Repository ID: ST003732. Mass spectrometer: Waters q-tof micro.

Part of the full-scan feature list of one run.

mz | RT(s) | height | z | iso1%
786.648 | 331 | 6.0e3 | 1 | 70
836.617 | 331 | 4.4e3 | - | -
764.526 | 331 | 4.3e3 | - | -
774.587 | 331 | 3.4e3 | - | -
826.572 | 331 | 2.5e3 | 1 | 48
341.304 | 331 | 1.8e3 | - | -
619.468 | 331 | 1.4e3 | - | -
739.623 | 331 | 1.4e3 | - | -
686.573 | 331 | 8.2e3 | 1 | 51
691.529 | 331 | 5.4e3 | 1 | 55
801.636 | 331 | 2.4e3 | - | -
629.513 | 331 | 2.4e3 | 1 | 43
669.539 | 331 | 1.4e3 | - | -
820.612 | 331 | 8.0e3 | - | -
785.656 | 331 | 5.4e3 | - | -
707.499 | 331 | 3.3e3 | - | -
387.289 | 331 | 2.6e3 | 1 | 27
764.636 | 331 | 2.1e3 | 1 | 56
640.568 | 331 | 1.8e3 | - | -
800.647 | 332 | 9.2e3 | - | -
808.654 | 332 | 3.5e3 | - | -
644.596 | 332 | 2.9e3 | - | -
878.655 | 332 | 1.9e3 | - | -
844.619 | 332 | 4.1e3 | - | -
834.637 | 332 | 2.6e3 | - | -
361.275 | 332 | 2.3e3 | 1 | 23
512.319 | 332 | 1.7e3 | - | -
274.094 | 332 | 1.5e3 | - | -
812.654 | 333 | 1.1e4 | - | -
813.668 | 333 | 8.4e3 | - | -
826.642 | 333 | 5.0e3 | - | -
645.546 | 333 | 3.1e3 | - | -
639.572 | 333 | 2.4e3 | - | -
837.624 | 333 | 2.0e3 | - | -
671.566 | 333 | 1.9e3 | - | -
778.566 | 333 | 1.5e3 | - | -
810.601 | 333 | 9.0e3 | - | -
693.544 | 333 | 4.9e3 | 1 | 45
892.581 | 333 | 1.9e3 | - | -
849.633 | 333 | 1.5e3 | - | -
736.554 | 333 | 1.4e3 | - | -
662.573 | 333 | 9.3e3 | 1 | 44
667.525 | 333 | 8.4e3 | 1 | 45
888.649 | 333 | 5.9e3 | 1 | 57
831.656 | 333 | 4.7e3 | - | -
838.656 | 333 | 2.0e3 | 1 | 66
892.612 | 333 | 2.0e3 | - | -
818.549 | 333 | 1.8e3 | 1 | 53
807.595 | 333 | 1.8e3 | - | -
786.656 | 333 | 1.5e3 | - | -
850.640 | 333 | 1.2e4 | 1 | 46
683.503 | 333 | 6.9e3 | 1 | 43
688.588 | 333 | 6.1e3 | 1 | 50
826.607 | 333 | 2.9e3 | - | -
646.608 | 333 | 2.8e3 | - | -
711.531 | 333 | 1.6e3 | - | -
764.518 | 333 | 1.5e3 | - | -
835.655 | 333 | 1.5e3 | - | -
587.547 | 333 | 1.4e3 | - | -
821.644 | 334 | 5.0e3 | - | -
876.681 | 334 | 2.7e3 | 1 | 47
551.377 | 334 | 2.3e3 | 1 | 29
686.613 | 334 | 1.7e3 | - | -
848.614 | 334 | 1.6e3 | - | -
574.554 | 334 | 1.5e3 | - | -
565.568 | 334 | 7.8e3 | 1 | 45
810.595 | 334 | 6.6e3 | 1 | 64
768.546 | 334 | 4.4e3 | - | -
876.668 | 334 | 2.7e3 | - | -
313.276 | 334 | 2.7e3 | - | -
866.586 | 334 | 1.8e3 | - | -
842.582 | 334 | 1.7e3 | - | -
837.610 | 334 | 1.6e3 | - | -
904.616 | 334 | 1.4e3 | - | -
587.556 | 334 | 1.4e3 | - | -
878.606 | 334 | 4.8e3 | 1 | 55
709.517 | 334 | 4.7e3 | 1 | 35
779.622 | 334 | 1.6e3 | - | -
794.597 | 334 | 1.1e4 | 1 | 49
892.598 | 334 | 2.3e3 | 1 | 67
614.546 | 334 | 1.5e3 | - | -
814.627 | 334 | 3.9e3 | - | -
814.560 | 334 | 2.3e3 | 1 | 51
931.626 | 334 | 2.1e3 | - | -
860.676 | 334 | 1.9e3 | 1 | 47
898.699 | 334 | 1.7e3 | - | -
768.583 | 335 | 9.9e3 | - | -
657.488 | 335 | 2.6e3 | - | -
916.681 | 335 | 1.2e4 | 1 | 55
799.596 | 335 | 4.9e3 | - | -
666.580 | 335 | 4.7e3 | 1 | 44
784.569 | 335 | 3.5e3 | - | -
826.621 | 335 | 3.1e3 | - | -
938.672 | 335 | 2.1e3 | - | -
814.687 | 335 | 1.6e3 | - | -
590.549 | 335 | 1.0e4 | 1 | 52
641.512 | 335 | 3.1e3 | 1 | 38
888.637 | 335 | 2.7e3 | - | -
682.555 | 335 | 2.3e3 | 1 | 46
838.573 | 335 | 2.0e3 | - | -
